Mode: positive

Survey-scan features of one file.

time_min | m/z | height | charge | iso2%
16.34 | 467.411 | 1.0e2 | - | -
16.34 | 633.588 | 9.0e1 | - | -
16.34 | 380.319 | 8.7e1 | - | -
16.34 | 647.606 | 8.0e1 | - | -
16.34 | 433.337 | 6.1e1 | - | -
16.34 | 500.386 | 5.5e1 | - | -
16.34 | 349.283 | 5.1e1 | - | -
16.34 | 964.674 | 4.4e1 | - | -
16.34 | 922.686 | 3.9e1 | - | -
16.34 | 215.121 | 3.7e1 | - | -
16.35 | 631.558 | 1.1e2 | - | -
16.35 | 616.446 | 1.0e2 | - | -
16.35 | 617.556 | 9.7e1 | - | -
16.35 | 585.466 | 8.7e1 | - | -
16.35 | 925.615 | 8.6e1 | - | -
16.35 | 513.407 | 8.5e1 | - | -
16.35 | 627.529 | 8.0e1 | - | -
16.35 | 707.470 | 5.9e1 | - | -
16.35 | 603.534 | 1.3e2 | - | -
16.35 | 530.435 | 1.1e2 | - | -
16.35 | 609.594 | 9.1e1 | - | -
16.35 | 425.364 | 8.7e1 | - | -
16.35 | 461.367 | 8.2e1 | - | -
16.35 | 415.294 | 7.8e1 | - | -
16.35 | 596.482 | 6.0e1 | - | -
16.35 | 570.578 | 5.1e1 | - | -
16.35 | 666.553 | 4.5e1 | - | -
16.35 | 671.491 | 4.0e1 | - | -
16.36 | 529.406 | 1.3e2 | - | -
16.36 | 702.519 | 1.2e2 | - | -
16.36 | 509.461 | 1.1e2 | - | -
16.36 | 561.491 | 1.1e2 | - | -
16.36 | 505.433 | 1.1e2 | - | -
16.36 | 507.444 | 9.9e1 | - | -
16.36 | 655.530 | 6.4e1 | - | -
16.36 | 890.649 | 5.8e1 | - | -
16.36 | 456.430 | 5.7e1 | - | -
16.36 | 897.572 | 5.1e1 | - | -
16.36 | 420.344 | 4.3e1 | - | -
16.36 | 754.637 | 4.1e1 | - | -
16.36 | 142.097 | 3.2e1 | - | -
16.37 | 438.379 | 1.2e2 | - | -
16.37 | 589.521 | 1.2e2 | - | -
16.37 | 660.614 | 1.2e2 | - | -
16.37 | 557.443 | 1.1e2 | - | -
16.37 | 686.629 | 7.5e1 | - | -
16.37 | 409.344 | 6.7e1 | - | -
16.37 | 394.332 | 6.6e1 | - | -
16.37 | 921.673 | 6.4e1 | - | -
16.37 | 611.603 | 6.2e1 | - | -
16.37 | 392.299 | 5.0e1 | - | -
16.37 | 716.677 | 4.9e1 | - | -
16.37 | 791.565 | 4.7e1 | - | -
16.37 | 728.674 | 4.0e1 | - | -
16.37 | 941.593 | 3.5e1 | - | -
16.38 | 441.351 | 1.3e2 | - | -
16.38 | 881.590 | 1.3e2 | 1 | -
16.38 | 553.530 | 1.1e2 | - | -
16.38 | 447.348 | 9.9e1 | - | -
16.38 | 544.469 | 9.9e1 | - | -
16.38 | 674.623 | 9.7e1 | 1 | -
16.38 | 511.486 | 8.6e1 | - | -
16.38 | 476.398 | 8.4e1 | - | -
16.38 | 484.479 | 6.4e1 | - | -
16.38 | 446.341 | 5.7e1 | - | -
16.38 | 513.501 | 4.6e1 | - | -
16.38 | 458.356 | 4.1e1 | - | -
16.39 | 619.571 | 1.1e2 | - | -
16.39 | 541.522 | 6.2e1 | - | -
16.39 | 926.628 | 5.6e1 | - | -
16.39 | 663.451 | 5.4e1 | - | -
16.39 | 697.594 | 4.3e1 | - | -
16.39 | 215.125 | 3.5e1 | - | -
16.40 | 445.313 | 1.4e2 | - | -
16.40 | 424.361 | 1.2e2 | - | -
16.40 | 624.617 | 1.0e2 | - | -
16.40 | 481.422 | 8.7e1 | - | -
16.40 | 555.436 | 7.9e1 | - | -
16.40 | 469.345 | 6.6e1 | - | -
16.40 | 687.526 | 5.4e1 | - | -
16.40 | 381.311 | 4.5e1 | - | -
16.40 | 500.500 | 4.4e1 | - | -
16.40 | 434.361 | 4.2e1 | - | -
16.40 | 833.609 | 1.1e2 | - | -
16.40 | 503.405 | 1.0e2 | - | -
16.40 | 676.647 | 8.8e1 | - | -
16.40 | 583.570 | 8.1e1 | - | -
16.40 | 680.646 | 6.6e1 | - | -
16.40 | 429.310 | 6.3e1 | - | -
16.40 | 661.620 | 6.1e1 | - | -
16.40 | 669.565 | 5.6e1 | - | -
16.41 | 573.461 | 1.3e2 | - | -
16.41 | 493.431 | 1.0e2 | - | -
16.41 | 497.461 | 9.9e1 | - | -
16.41 | 674.639 | 7.9e1 | - | -
16.41 | 556.570 | 5.9e1 | - | -
16.41 | 365.283 | 4.2e1 | - | -
16.41 | 687.637 | 3.4e1 | - | -
16.42 | 533.462 | 1.1e2 | - | -
16.42 | 498.485 | 1.1e2 | - | -
16.42 | 423.347 | 1.1e2 | - | -
16.42 | 575.507 | 1.0e2 | - | -
16.42 | 626.525 | 9.5e1 | - | -
16.42 | 273.164 | 8.2e1 | - | -
16.42 | 464.407 | 7.6e1 | - | -
16.42 | 377.288 | 7.1e1 | - | -
16.42 | 726.616 | 6.3e1 | - | -
16.42 | 853.536 | 6.3e1 | - | -
16.42 | 457.336 | 5.9e1 | - | -
16.42 | 500.400 | 4.7e1 | - | -
16.42 | 336.293 | 4.7e1 | - | -
16.42 | 407.328 | 4.7e1 | - | -
16.42 | 427.383 | 4.5e1 | - | -
16.42 | 766.648 | 3.6e1 | - | -
16.43 | 630.573 | 1.1e2 | - | -
16.43 | 607.574 | 1.1e2 | - | -
16.43 | 543.422 | 9.0e1 | - | -
16.43 | 616.446 | 7.7e1 | - | -
16.43 | 408.347 | 7.5e1 | - | -
16.43 | 439.382 | 7.1e1 | - | -
16.43 | 471.354 | 5.8e1 | - | -
16.43 | 617.448 | 5.1e1 | - | -
16.43 | 679.648 | 4.9e1 | - | -
16.43 | 570.584 | 4.8e1 | - | -
16.43 | 472.362 | 4.0e1 | - | -
16.44 | 438.374 | 1.3e2 | - | -
16.44 | 498.384 | 1.3e2 | - | -
16.44 | 437.365 | 9.6e1 | - | -
16.44 | 794.550 | 8.7e1 | - | -
16.44 | 802.591 | 8.3e1 | 1 | -
16.44 | 473.360 | 7.9e1 | - | -
16.44 | 555.553 | 7.0e1 | - | -
16.44 | 834.599 | 6.7e1 | - | -
16.44 | 706.667 | 6.3e1 | - | -
16.44 | 702.659 | 5.4e1 | - | -
16.44 | 639.634 | 4.7e1 | - | -
16.44 | 355.283 | 4.7e1 | - | -
16.44 | 839.564 | 4.5e1 | - | -
16.44 | 816.612 | 4.3e1 | - | -
16.45 | 609.579 | 9.4e1 | - | -
16.45 | 613.501 | 9.1e1 | - | -
16.45 | 672.606 | 8.7e1 | - | -
16.45 | 495.452 | 8.7e1 | - | -
16.45 | 481.432 | 8.5e1 | - | -
16.45 | 583.585 | 8.3e1 | - | -
16.45 | 371.270 | 6.6e1 | - | -
16.45 | 420.350 | 4.4e1 | - | -
16.46 | 523.473 | 1.4e2 | - | -
16.46 | 621.569 | 1.1e2 | - | -
16.46 | 587.489 | 9.7e1 | - | -
16.46 | 411.346 | 7.2e1 | - | -
16.46 | 486.390 | 5.8e1 | - | -
16.46 | 217.105 | 5.0e1 | - | -
16.46 | 542.549 | 5.0e1 | - | -
16.46 | 692.681 | 4.9e1 | - | -
16.46 | 352.297 | 4.4e1 | - | -
16.46 | 392.304 | 4.3e1 | - | -
16.46 | 491.408 | 9.8e1 | - | -
16.46 | 499.387 | 8.4e1 | - | -
16.46 | 394.333 | 8.2e1 | - | -
16.46 | 470.446 | 7.6e1 | - | -
16.46 | 690.668 | 6.6e1 | - | -
16.46 | 644.481 | 6.3e1 | - | -
16.46 | 402.282 | 5.3e1 | - | -
16.46 | 102.074 | 5.1e1 | - | -
16.46 | 754.640 | 4.1e1 | - | -
16.46 | 322.291 | 3.8e1 | - | -
16.46 | 711.600 | 3.8e1 | - | -
16.47 | 565.527 | 1.4e2 | - | -
16.47 | 749.521 | 1.3e2 | - | -
16.47 | 619.567 | 1.2e2 | - | -
16.47 | 527.415 | 1.2e2 | - | -
16.47 | 465.394 | 1.0e2 | - | -
16.47 | 463.381 | 9.1e1 | - | -
16.47 | 475.382 | 8.9e1 | - | -
16.47 | 559.477 | 7.5e1 | - | -
16.47 | 667.543 | 6.5e1 | - | -
16.47 | 704.664 | 6.0e1 | - | -
16.47 | 691.655 | 4.7e1 | - | -
16.47 | 739.583 | 3.7e1 | - | -
16.48 | 596.583 | 1.4e2 | - | -
16.48 | 335.272 | 1.2e2 | - | -
16.48 | 146.981 | 9.3e1 | - | -
16.48 | 758.574 | 7.7e1 | - | -
16.48 | 706.497 | 7.5e1 | - | -
16.48 | 217.101 | 6.6e1 | - | -
16.48 | 809.521 | 6.4e1 | - | -
16.48 | 625.508 | 6.3e1 | - | -
16.48 | 623.500 | 4.6e1 | - | -
16.48 | 419.317 | 4.4e1 | - | -
16.48 | 803.606 | 4.3e1 | - | -
16.48 | 458.348 | 3.7e1 | - | -
16.49 | 640.546 | 1.2e2 | - | -
16.49 | 532.470 | 1.1e2 | - | -
16.49 | 545.454 | 1.1e2 | - | -
16.49 | 479.415 | 1.1e2 | - | -
16.49 | 633.577 | 9.9e1 | - | -
16.49 | 627.516 | 9.1e1 | - | -
16.49 | 714.551 | 8.9e1 | - | -
16.49 | 490.416 | 8.9e1 | - | -
16.49 | 443.321 | 7.9e1 | - | -
16.49 | 688.638 | 7.6e1 | - | -
16.49 | 429.305 | 6.9e1 | - | -
16.49 | 728.552 | 5.3e1 | - | -
16.49 | 533.351 | 5.1e1 | - | -
16.49 | 927.221 | 4.6e1 | - | -
16.49 | 718.697 | 4.6e1 | - | -
16.49 | 149.025 | 4.5e1 | - | -
16.49 | 412.364 | 4.2e1 | - | -
16.50 | 424.355 | 1.1e2 | - | -
16.50 | 664.639 | 1.0e2 | - | -
16.50 | 473.350 | 8.6e1 | - | -
16.50 | 641.537 | 8.1e1 | - | -
16.50 | 765.501 | 6.6e1 | - | -
16.50 | 716.544 | 6.5e1 | - | -
16.50 | 513.510 | 4.8e1 | - | -
16.50 | 730.676 | 4.6e1 | - | -
16.50 | 759.555 | 4.2e1 | - | -
16.50 | 389.279 | 3.9e1 | - | -
16.50 | 182.190 | 3.6e1 | - | -
16.51 | 537.495 | 1.4e2 | - | -
16.51 | 509.471 | 9.7e1 | - | -
16.51 | 476.409 | 8.3e1 | - | -
16.51 | 425.362 | 8.0e1 | - | -
16.51 | 439.385 | 6.9e1 | - | -
16.51 | 611.612 | 6.6e1 | - | -
16.51 | 637.494 | 6.3e1 | - | -
16.51 | 427.377 | 4.6e1 | - | -
16.51 | 605.543 | 1.4e2 | - | -
16.51 | 512.401 | 1.3e2 | - | -
16.51 | 467.406 | 1.1e2 | - | -
16.51 | 525.495 | 9.8e1 | - | -
16.51 | 585.479 | 9.3e1 | - | -
16.51 | 638.636 | 8.7e1 | - | -
16.51 | 610.501 | 7.5e1 | - | -
16.51 | 367.302 | 6.7e1 | - | -
16.51 | 397.329 | 6.1e1 | - | -
16.51 | 313.229 | 6.1e1 | - | -
16.52 | 478.416 | 1.1e2 | - | -
16.52 | 511.480 | 8.9e1 | - | -
16.52 | 555.427 | 8.1e1 | - | -
16.52 | 583.579 | 7.7e1 | - | -
16.52 | 707.487 | 6.2e1 | - | -
16.52 | 660.482 | 6.2e1 | - | -
16.52 | 663.450 | 5.6e1 | - | -
16.52 | 291.250 | 5.4e1 | - | -
16.53 | 705.496 | 1.3e2 | - | -
16.53 | 445.309 | 1.2e2 | - | -
16.53 | 661.467 | 1.2e2 | - | -
16.53 | 644.593 | 1.1e2 | - | -
16.53 | 698.603 | 8.5e1 | - | -
16.53 | 721.479 | 7.4e1 | - | -
16.53 | 411.346 | 7.2e1 | - | -
16.53 | 421.336 | 6.1e1 | - | -
16.53 | 925.238 | 5.8e1 | - | -
16.53 | 924.245 | 5.8e1 | - | -
16.53 | 736.434 | 5.1e1 | - | -
16.53 | 403.295 | 4.1e1 | - | -
16.53 | 102.090 | 4.0e1 | - | -
16.53 | 359.231 | 3.4e1 | - | -
16.54 | 642.556 | 1.2e2 | - | -
16.54 | 539.521 | 9.0e1 | - | -
16.54 | 664.653 | 8.7e1 | - | -
16.54 | 663.620 | 8.1e1 | - | -
16.54 | 726.607 | 7.0e1 | - | -
16.54 | 514.419 | 6.4e1 | - | -
16.54 | 611.486 | 6.2e1 | - | -
16.54 | 686.636 | 6.0e1 | - | -
16.54 | 195.125 | 3.6e1 | - | -
16.55 | 648.614 | 1.4e2 | - | -
16.55 | 571.450 | 1.1e2 | - | -
16.55 | 493.426 | 1.1e2 | - | -
16.55 | 505.426 | 1.0e2 | - | -
16.55 | 629.526 | 8.7e1 | - | -
16.55 | 515.416 | 8.4e1 | - | -
16.55 | 647.604 | 7.7e1 | - | -
16.55 | 639.635 | 5.0e1 | - | -
16.55 | 539.418 | 4.9e1 | - | -
16.55 | 628.175 | 3.2e1 | - | -
16.56 | 595.574 | 1.1e2 | - | -
16.56 | 627.510 | 9.8e1 | - | -
16.56 | 453.326 | 8.2e1 | - | -
16.56 | 669.544 | 7.7e1 | - | -
16.56 | 630.452 | 4.8e1 | - | -
16.57 | 626.518 | 1.3e2 | - | -
16.57 | 584.487 | 9.9e1 | - | -
16.57 | 513.403 | 9.4e1 | - | -
16.57 | 658.604 | 8.8e1 | - | -
16.57 | 583.476 | 8.2e1 | - | -
16.57 | 421.344 | 5.6e1 | - | -
16.57 | 711.582 | 5.4e1 | - | -
16.57 | 434.359 | 4.5e1 | - | -
16.57 | 605.552 | 1.0e2 | - | -
16.57 | 659.509 | 8.9e1 | - | -
16.57 | 685.562 | 8.4e1 | - | -
16.57 | 616.436 | 8.0e1 | - | -
16.57 | 470.452 | 5.5e1 | - | -
16.57 | 688.489 | 4.4e1 | - | -
16.58 | 617.456 | 1.3e2 | - | -
16.58 | 523.481 | 1.2e2 | - | -
16.58 | 567.546 | 1.1e2 | - | -
16.58 | 674.634 | 9.5e1 | - | -
16.58 | 451.383 | 9.2e1 | - | -
16.58 | 654.195 | 5.6e1 | - | -
16.58 | 426.388 | 4.8e1 | - | -
16.58 | 460.375 | 4.4e1 | - | -
16.58 | 369.305 | 4.4e1 | - | -
16.58 | 570.588 | 3.9e1 | - | -
16.58 | 499.490 | 3.6e1 | - | -
16.59 | 622.607 | 1.4e2 | - | -
16.59 | 610.600 | 1.1e2 | - | -
16.59 | 533.467 | 1.0e2 | - | -
16.59 | 495.445 | 1.0e2 | - | -
16.59 | 526.523 | 1.0e2 | - | -
16.59 | 517.425 | 9.2e1 | - | -
16.59 | 464.407 | 8.8e1 | - | -
16.59 | 697.571 | 5.1e1 | - | -
16.59 | 633.424 | 4.5e1 | - | -
16.59 | 409.350 | 4.1e1 | - | -
16.59 | 345.235 | 3.9e1 | - | -
16.59 | 322.286 | 3.7e1 | - | -
16.60 | 543.431 | 1.2e2 | - | -
16.60 | 547.472 | 1.1e2 | - | -
16.60 | 626.182 | 1.0e2 | 1 | -
16.60 | 491.411 | 9.9e1 | - | -
16.60 | 598.502 | 9.7e1 | - | -
16.60 | 459.345 | 9.3e1 | - | -
16.60 | 635.607 | 8.2e1 | - | -
16.60 | 645.588 | 6.7e1 | - | -
16.60 | 541.428 | 6.2e1 | - | -
16.60 | 789.575 | 5.2e1 | - | -
16.60 | 368.299 | 5.1e1 | - | -
16.60 | 500.502 | 4.2e1 | - | -
16.60 | 413.271 | 3.7e1 | - | -
16.60 | 195.121 | 3.5e1 | - | -
16.61 | 438.378 | 1.3e2 | - | -
16.61 | 530.428 | 1.2e2 | - | -
16.61 | 558.476 | 1.2e2 | - | -
16.61 | 575.506 | 1.0e2 | - | -
16.61 | 597.600 | 5.8e1 | - | -
16.61 | 422.364 | 5.6e1 | - | -
16.61 | 336.283 | 5.1e1 | - | -
16.61 | 665.647 | 4.7e1 | - | -
16.61 | 182.189 | 3.5e1 | - | -
16.61 | 837.572 | 3.3e1 | - | -
16.62 | 684.577 | 1.2e2 | - | -
16.62 | 450.390 | 1.1e2 | - | -
16.62 | 599.494 | 1.0e2 | - | -
16.62 | 616.448 | 8.3e1 | - | -
16.62 | 501.397 | 8.1e1 | - | -
16.62 | 623.609 | 7.1e1 | - | -
16.62 | 488.389 | 7.0e1 | - | -
16.62 | 609.503 | 6.9e1 | - | -
16.62 | 704.665 | 6.6e1 | - | -
16.62 | 514.413 | 5.7e1 | - | -
16.62 | 706.679 | 5.4e1 | - | -
16.62 | 369.313 | 3.8e1 | - | -
16.62 | 579.538 | 1.3e2 | - | -
16.62 | 523.475 | 1.2e2 | - | -
16.62 | 527.422 | 1.1e2 | - | -
16.62 | 589.518 | 9.6e1 | - | -
16.62 | 437.373 | 8.6e1 | - | -
16.62 | 448.363 | 7.5e1 | - | -
16.62 | 690.655 | 7.5e1 | - | -
16.62 | 484.471 | 6.5e1 | - | -
16.62 | 419.349 | 6.3e1 | - | -
16.62 | 394.337 | 6.0e1 | - | -
16.62 | 217.100 | 5.6e1 | - | -
16.62 | 706.693 | 5.2e1 | - | -
16.63 | 626.533 | 1.2e2 | - | -
16.63 | 539.507 | 9.8e1 | - | -
16.63 | 473.352 | 8.8e1 | - | -
16.63 | 515.420 | 8.1e1 | - | -
16.63 | 397.325 | 7.5e1 | - | -
16.63 | 354.285 | 7.1e1 | - | -
16.63 | 474.385 | 6.1e1 | - | -
16.63 | 680.679 | 5.2e1 | - | -
16.63 | 368.307 | 5.1e1 | - | -
16.63 | 313.231 | 5.1e1 | - | -
16.63 | 795.506 | 3.5e1 | - | -
16.64 | 624.617 | 9.6e1 | - | -
16.64 | 439.379 | 7.3e1 | - | -
16.64 | 659.609 | 6.6e1 | - | -
16.65 | 505.419 | 1.0e2 | - | -
16.65 | 540.424 | 7.9e1 | - | -
16.65 | 515.404 | 6.6e1 | - | -
16.65 | 707.467 | 6.2e1 | - | -
16.65 | 402.282 | 5.7e1 | - | -
16.65 | 416.296 | 4.4e1 | - | -
16.65 | 719.676 | 3.6e1 | - | -
16.65 | 514.513 | 3.4e1 | - | -
16.65 | 215.123 | 3.4e1 | - | -
16.66 | 459.339 | 9.3e1 | - | -
16.66 | 273.169 | 7.8e1 | - | -
16.66 | 659.491 | 7.4e1 | - | -
16.66 | 798.564 | 5.5e1 | - | -
16.67 | 438.371 | 1.3e2 | - | -
16.67 | 553.519 | 1.1e2 | - | -
16.67 | 478.422 | 1.1e2 | - | -
16.67 | 517.424 | 1.1e2 | - | -
